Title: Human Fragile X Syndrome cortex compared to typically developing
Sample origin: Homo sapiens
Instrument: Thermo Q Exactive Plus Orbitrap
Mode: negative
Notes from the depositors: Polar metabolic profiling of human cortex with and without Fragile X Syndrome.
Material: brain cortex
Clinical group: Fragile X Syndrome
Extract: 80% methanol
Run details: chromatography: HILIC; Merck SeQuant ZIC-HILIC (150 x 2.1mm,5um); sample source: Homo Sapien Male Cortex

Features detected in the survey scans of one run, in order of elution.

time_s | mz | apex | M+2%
87 | 341.270 | 4.4e4 | -
87 | 690.399 | 3.8e4 | -
87 | 398.310 | 3.6e4 | -
87 | 349.242 | 3.2e4 | -
87 | 676.889 | 2.9e4 | -
88 | 370.278 | 3.0e5 | 4
88 | 704.921 | 2.8e5 | -
88 | 916.658 | 2.2e5 | -
88 | 393.263 | 1.8e5 | -
88 | 223.028 | 1.2e5 | -
88 | 82.040 | 8.1e4 | -
88 | 87.384 | 7.8e4 | -
88 | 426.341 | 7.6e4 | -
88 | 81.714 | 7.5e4 | -
88 | 755.918 | 6.9e4 | -
88 | 874.609 | 6.2e4 | -
88 | 872.478 | 5.6e4 | -
88 | 419.783 | 3.8e4 | -
88 | 922.657 | 3.1e4 | -
88 | 372.258 | 3.1e4 | -
89 | 589.365 | 8.2e4 | -
89 | 407.784 | 7.1e4 | -
89 | 384.258 | 5.3e4 | -
89 | 419.257 | 4.4e4 | -
89 | 425.258 | 4.3e4 | -
89 | 363.221 | 4.0e4 | -
89 | 656.883 | 3.4e4 | -
89 | 417.242 | 3.0e4 | -
90 | 878.604 | 2.8e5 | -
90 | 145.051 | 2.3e5 | -
90 | 918.633 | 2.1e5 | -
90 | 120.056 | 1.8e5 | -
90 | 171.067 | 1.7e5 | -
90 | 131.035 | 1.7e5 | -
90 | 130.040 | 1.6e5 | -
90 | 118.040 | 1.6e5 | -
90 | 134.035 | 1.6e5 | -
90 | 148.051 | 1.4e5 | -
90 | 733.906 | 1.4e5 | -
90 | 157.051 | 1.3e5 | -
90 | 105.045 | 1.3e5 | -
90 | 121.051 | 1.3e5 | -
90 | 150.066 | 1.2e5 | -
90 | 876.625 | 1.1e5 | -
90 | 159.067 | 1.1e5 | -
90 | 147.067 | 1.0e5 | -
90 | 133.051 | 1.0e5 | -
90 | 85.883 | 1.0e5 | -
90 | 92.024 | 8.8e4 | -
90 | 186.078 | 8.7e4 | -
90 | 144.056 | 8.1e4 | -
90 | 934.664 | 7.8e4 | -
90 | 162.066 | 7.3e4 | -
90 | 857.959 | 7.2e4 | -
90 | 815.565 | 7.0e4 | -
90 | 146.071 | 6.8e4 | -
90 | 909.643 | 6.4e4 | -
90 | 386.274 | 6.1e4 | -
90 | 489.941 | 4.7e4 | -
90 | 562.383 | 4.1e4 | -
90 | 689.897 | 4.0e4 | -
90 | 479.320 | 3.6e4 | -
90 | 452.814 | 3.3e4 | -
90 | 338.209 | 3.1e4 | -
91 | 85.827 | 2.4e5 | -
91 | 775.953 | 2.2e5 | -
91 | 802.943 | 2.0e5 | -
91 | 762.945 | 1.8e5 | -
91 | 81.658 | 1.7e5 | -
91 | 784.939 | 1.6e5 | -
91 | 81.714 | 1.4e5 | -
91 | 720.898 | 1.3e5 | -
91 | 778.940 | 1.2e5 | -
91 | 757.915 | 1.1e5 | -
91 | 85.770 | 7.7e4 | -
91 | 311.296 | 7.7e4 | -
91 | 85.826 | 6.2e4 | -
91 | 322.214 | 5.2e4 | -
91 | 83.216 | 5.0e4 | -
91 | 143.070 | 4.8e4 | -
91 | 297.047 | 4.5e4 | -
91 | 81.657 | 4.1e4 | -
91 | 381.232 | 7.9e4 | -
91 | 370.296 | 3.4e4 | -
93 | 85.772 | 3.1e5 | -
93 | 816.457 | 2.2e5 | -
93 | 87.329 | 2.2e5 | -
93 | 932.651 | 2.0e5 | -
93 | 87.385 | 1.7e5 | -
93 | 800.465 | 1.7e5 | -
93 | 734.407 | 1.4e5 | -
93 | 87.441 | 7.9e4 | -
93 | 489.606 | 7.2e4 | -
93 | 340.286 | 6.9e4 | -
93 | 368.280 | 6.5e4 | -
93 | 294.651 | 5.5e4 | -
93 | 81.770 | 5.5e4 | -
93 | 87.328 | 5.3e4 | -
93 | 499.285 | 4.9e4 | -
93 | 441.253 | 3.6e4 | -
93 | 644.502 | 3.2e4 | -
93 | 255.100 | 3.1e4 | -
94 | 321.211 | 2.8e5 | -
94 | 802.440 | 2.2e5 | -
94 | 920.651 | 2.1e5 | -
94 | 864.485 | 1.4e5 | -
94 | 307.195 | 1.3e5 | -
94 | 255.222 | 9.3e4 | -
94 | 397.226 | 9.0e4 | -
94 | 94.554 | 8.6e4 | -
94 | 92.941 | 8.5e4 | -
94 | 342.248 | 7.8e4 | -
94 | 511.304 | 7.3e4 | -
94 | 341.196 | 7.1e4 | -
94 | 634.664 | 6.9e4 | -
94 | 92.997 | 6.5e4 | -
94 | 763.949 | 6.3e4 | -
94 | 566.643 | 6.3e4 | -
94 | 457.247 | 5.9e4 | -
94 | 313.079 | 5.3e4 | -
94 | 880.610 | 5.2e4 | -
94 | 791.593 | 4.4e4 | -
94 | 625.655 | 3.7e4 | -
94 | 337.205 | 1.7e5 | -
94 | 534.292 | 4.9e4 | -
94 | 557.634 | 4.4e4 | -
94 | 508.277 | 4.0e4 | -
94 | 341.206 | 3.1e4 | -
94 | 356.227 | 3.1e4 | -
96 | 101.998 | 2.2e5 | -
96 | 353.200 | 2.1e5 | -
96 | 327.233 | 1.8e5 | -
96 | 799.963 | 1.8e5 | -
96 | 337.133 | 1.2e5 | -
96 | 323.169 | 8.8e4 | -
96 | 275.169 | 7.0e4 | -
96 | 845.461 | 6.1e4 | -
96 | 337.185 | 5.8e4 | -
96 | 283.281 | 5.9e4 | -
96 | 283.251 | 4.7e4 | -
96 | 341.179 | 4.5e4 | -
96 | 640.401 | 4.3e4 | -
96 | 507.300 | 4.3e4 | -
96 | 485.280 | 4.2e4 | -
96 | 686.421 | 3.4e4 | -
97 | 269.249 | 2.7e5 | -
97 | 103.611 | 2.5e5 | -
97 | 342.265 | 2.0e5 | -
97 | 944.504 | 1.7e5 | -
97 | 972.534 | 1.6e5 | -
97 | 507.273 | 1.5e5 | -
97 | 951.513 | 1.4e5 | -
97 | 307.158 | 1.3e5 | -
97 | 299.259 | 1.3e5 | -
97 | 261.646 | 1.1e5 | -
97 | 960.526 | 1.1e5 | -
97 | 600.642 | 1.1e5 | -
97 | 312.254 | 8.3e4 | -
97 | 295.137 | 6.1e4 | -
97 | 323.189 | 4.9e4 | -
97 | 355.663 | 4.3e4 | -
97 | 362.237 | 4.1e4 | -
97 | 287.223 | 4.0e4 | -
97 | 309.153 | 9.5e4 | -
97 | 319.228 | 7.1e4 | -
97 | 557.289 | 4.0e4 | -
97 | 609.985 | 3.9e4 | -
97 | 555.294 | 3.6e4 | -
98 | 958.518 | 3.5e5 | -
98 | 282.252 | 2.5e5 | -
98 | 481.258 | 2.3e5 | -
98 | 102.111 | 2.2e5 | -
98 | 745.700 | 1.8e5 | -
98 | 903.464 | 1.6e5 | -
98 | 283.138 | 1.6e5 | -
98 | 533.289 | 1.4e5 | -
98 | 239.060 | 1.4e5 | -
98 | 612.321 | 1.4e5 | -
98 | 279.164 | 1.4e5 | -
98 | 928.470 | 1.0e5 | -
98 | 295.175 | 1.0e5 | -
98 | 965.526 | 1.0e5 | -
98 | 910.473 | 9.5e4 | -
98 | 736.692 | 8.8e4 | -
98 | 189.104 | 8.4e4 | -
98 | 229.373 | 6.1e4 | -
98 | 269.131 | 6.0e4 | -
98 | 233.002 | 5.6e4 | -
98 | 399.679 | 5.4e4 | -
98 | 349.205 | 5.2e4 | -
98 | 305.249 | 4.9e4 | -
98 | 354.204 | 4.8e4 | -
98 | 229.498 | 4.6e4 | -
98 | 299.201 | 4.2e4 | -
98 | 325.148 | 3.2e4 | -
99 | 630.004 | 6.1e4 | -
99 | 526.306 | 6.0e4 | -
99 | 550.316 | 4.4e4 | -
99 | 298.247 | 4.1e4 | -
99 | 279.127 | 3.8e4 | -
99 | 263.129 | 3.8e4 | -
99 | 303.200 | 3.7e4 | -
100 | 241.217 | 3.5e5 | -
100 | 611.986 | 3.3e5 | -
100 | 103.669 | 3.1e5 | -
100 | 228.205 | 1.9e5 | -
100 | 279.233 | 1.6e5 | -
100 | 945.004 | 1.4e5 | -
100 | 556.277 | 1.4e5 | -
100 | 544.268 | 1.4e5 | -
100 | 484.277 | 1.2e5 | -
100 | 206.162 | 9.9e4 | -
100 | 546.284 | 8.3e4 | -
100 | 967.027 | 8.2e4 | -
100 | 286.185 | 7.9e4 | -
100 | 243.196 | 7.6e4 | -
100 | 295.228 | 7.1e4 | -
100 | 267.233 | 7.0e4 | -
100 | 335.190 | 6.8e4 | -
100 | 957.509 | 5.7e4 | -
100 | 311.654 | 5.0e4 | -
100 | 586.309 | 4.9e4 | -
100 | 272.231 | 4.2e4 | -
100 | 602.329 | 1.4e5 | -
100 | 612.655 | 6.8e4 | -
100 | 344.035 | 6.5e4 | -
100 | 583.325 | 4.9e4 | -
100 | 340.249 | 4.5e4 | -
100 | 608.321 | 4.1e4 | -
100 | 620.319 | 4.1e4 | -
100 | 279.197 | 3.2e4 | -
101 | 248.080 | 3.1e5 | -
101 | 257.240 | 3.1e5 | -
101 | 931.573 | 2.3e5 | -
101 | 480.310 | 2.0e5 | -
101 | 940.500 | 1.9e5 | -
101 | 960.028 | 1.7e5 | -
101 | 903.967 | 1.4e5 | -
101 | 952.013 | 1.4e5 | -
101 | 269.122 | 9.8e4 | -
101 | 931.620 | 8.0e4 | -
101 | 942.990 | 7.9e4 | -
101 | 910.975 | 7.8e4 | -
101 | 303.145 | 7.7e4 | -
101 | 241.181 | 6.8e4 | -
101 | 328.236 | 5.1e4 | -
101 | 232.876 | 4.6e4 | -
101 | 648.324 | 3.8e4 | -
101 | 281.142 | 3.7e4 | -
101 | 495.273 | 3.4e4 | -
101 | 311.150 | 3.2e4 | -
102 | 643.289 | 2.9e5 | -
102 | 436.283 | 6.7e4 | -
102 | 663.292 | 5.2e4 | -
102 | 455.242 | 4.9e4 | -
102 | 645.302 | 4.5e4 | -
102 | 239.129 | 4.0e4 | -
102 | 465.319 | 4.0e4 | -
102 | 267.197 | 4.0e4 | -
102 | 359.223 | 3.8e4 | -
102 | 548.300 | 3.7e4 | -
102 | 314.168 | 3.5e4 | -
102 | 520.268 | 3.2e4 | -
102 | 590.311 | 3.0e4 | -
103 | 252.073 | 2.9e5 | -
103 | 271.228 | 1.7e5 | -
103 | 585.305 | 1.6e5 | -
103 | 942.486 | 1.6e5 | -
103 | 966.532 | 1.2e5 | -
103 | 335.223 | 1.0e5 | -
103 | 241.072 | 9.0e4 | -
103 | 244.137 | 8.6e4 | -
103 | 464.315 | 7.3e4 | -
103 | 182.988 | 6.9e4 | -
103 | 595.289 | 6.9e4 | -
103 | 917.659 | 6.8e4 | -
103 | 221.154 | 6.6e4 | -
103 | 570.736 | 4.8e4 | -
103 | 312.128 | 4.6e4 | -
103 | 315.254 | 4.5e4 | -
103 | 255.197 | 4.4e4 | -
103 | 327.164 | 3.3e4 | -
103 | 622.306 | 7.7e4 | -
103 | 481.313 | 7.2e4 | -
103 | 284.223 | 5.2e4 | -
103 | 249.149 | 4.5e4 | -
103 | 383.292 | 3.1e4 | -
104 | 213.185 | 2.3e5 | -
104 | 152.995 | 1.6e5 | -
104 | 573.295 | 1.4e5 | -
104 | 260.638 | 1.1e5 | -
104 | 379.216 | 1.1e5 | -
104 | 644.293 | 1.0e5 | -
104 | 355.161 | 9.5e4 | -
104 | 225.186 | 6.0e4 | -
104 | 331.142 | 5.3e4 | -
104 | 175.115 | 5.2e4 | -
104 | 283.631 | 5.2e4 | -
104 | 96.976 | 4.5e4 | -
104 | 391.249 | 4.5e4 | -
104 | 161.045 | 3.9e4 | -
104 | 582.342 | 2.2e5 | -
104 | 478.294 | 1.8e5 | -
104 | 524.279 | 1.6e5 | -
104 | 584.358 | 9.1e4 | -
104 | 437.268 | 7.0e4 | -
104 | 494.325 | 5.8e4 | -
104 | 494.253 | 5.6e4 | -
104 | 567.260 | 5.0e4 | -
104 | 285.207 | 4.9e4 | -
104 | 270.216 | 4.6e4 | -
104 | 351.184 | 4.1e4 | -
104 | 283.251 | 3.4e4 | -
104 | 399.679 | 3.2e4 | -
104 | 398.266 | 3.1e4 | -
106 | 236.096 | 1.8e5 | -
106 | 586.638 | 1.7e5 | -
106 | 351.218 | 1.3e5 | -
106 | 500.279 | 1.2e5 | -
106 | 496.268 | 9.2e4 | -
106 | 941.505 | 8.1e4 | -
106 | 183.138 | 6.6e4 | -
106 | 311.223 | 5.2e4 | -
106 | 974.040 | 4.9e4 | -
106 | 336.128 | 4.8e4 | -
106 | 97.149 | 4.3e4 | -
106 | 255.160 | 3.7e4 | -
106 | 462.299 | 5.6e4 | -
106 | 391.213 | 4.2e4 | -
106 | 635.284 | 3.2e4 | -
107 | 269.139 | 2.1e5 | -
107 | 211.133 | 1.8e5 | -
107 | 313.238 | 6.6e4 | -
107 | 81.300 | 6.3e4 | -
107 | 81.337 | 6.3e4 | -
107 | 802.440 | 6.1e4 | -
107 | 135.944 | 4.5e4 | -
107 | 595.982 | 4.5e4 | -
107 | 283.192 | 4.1e4 | -
107 | 545.272 | 4.0e4 | -
107 | 383.174 | 3.7e4 | -
107 | 257.212 | 3.3e4 | -
107 | 241.144 | 3.2e4 | -
107 | 452.278 | 2.0e5 | -
107 | 435.252 | 1.6e5 | -
107 | 604.326 | 4.5e4 | -
107 | 624.315 | 3.8e4 | -
107 | 290.187 | 3.4e4 | -
107 | 407.220 | 3.3e4 | -
108 | 91.029 | 1.5e5 | -
108 | 586.973 | 1.4e5 | -
108 | 163.061 | 8.4e4 | -
108 | 367.213 | 8.1e4 | -
108 | 199.133 | 7.0e4 | -
108 | 880.963 | 6.9e4 | -
108 | 314.143 | 5.3e4 | -
108 | 940.001 | 4.3e4 | -
108 | 195.138 | 4.1e4 | -
108 | 507.141 | 4.1e4 | -
108 | 379.249 | 3.1e4 | -
109 | 409.236 | 3.2e5 | -
109 | 253.145 | 1.6e5 | -
109 | 256.101 | 1.3e5 | -
109 | 236.078 | 1.0e5 | -
109 | 617.274 | 4.6e4 | -
109 | 377.233 | 4.5e4 | -
109 | 501.282 | 3.8e4 | -
109 | 270.208 | 3.6e4 | -
109 | 464.233 | 3.5e4 | -
110 | 741.041 | 2.7e5 | -
110 | 81.338 | 2.0e5 | -
110 | 81.301 | 1.6e5 | -
110 | 209.154 | 1.3e5 | -
110 | 188.111 | 1.2e5 | -
110 | 187.133 | 1.0e5 | -
110 | 724.025 | 9.8e4 | -
110 | 966.029 | 6.6e4 | -
110 | 213.149 | 6.3e4 | -
110 | 167.107 | 5.5e4 | -
110 | 375.218 | 5.3e4 | -
110 | 791.592 | 4.7e4 | -
110 | 81.412 | 4.6e4 | -
110 | 390.232 | 4.5e4 | -
110 | 283.280 | 3.4e4 | -
110 | 296.132 | 3.3e4 | -
111 | 165.040 | 2.3e5 | -
111 | 557.329 | 2.2e5 | -
111 | 731.359 | 1.0e5 | -
111 | 169.122 | 9.8e4 | -
111 | 80.263 | 9.3e4 | -
111 | 80.300 | 8.9e4 | -
111 | 209.094 | 8.3e4 | -
111 | 722.015 | 7.1e4 | -
111 | 554.310 | 6.6e4 | -
111 | 745.703 | 6.4e4 | -
111 | 80.337 | 6.1e4 | -
111 | 87.007 | 5.7e4 | -
111 | 230.997 | 5.5e4 | -
111 | 239.092 | 3.3e4 | -
111 | 270.117 | 3.0e4 | -
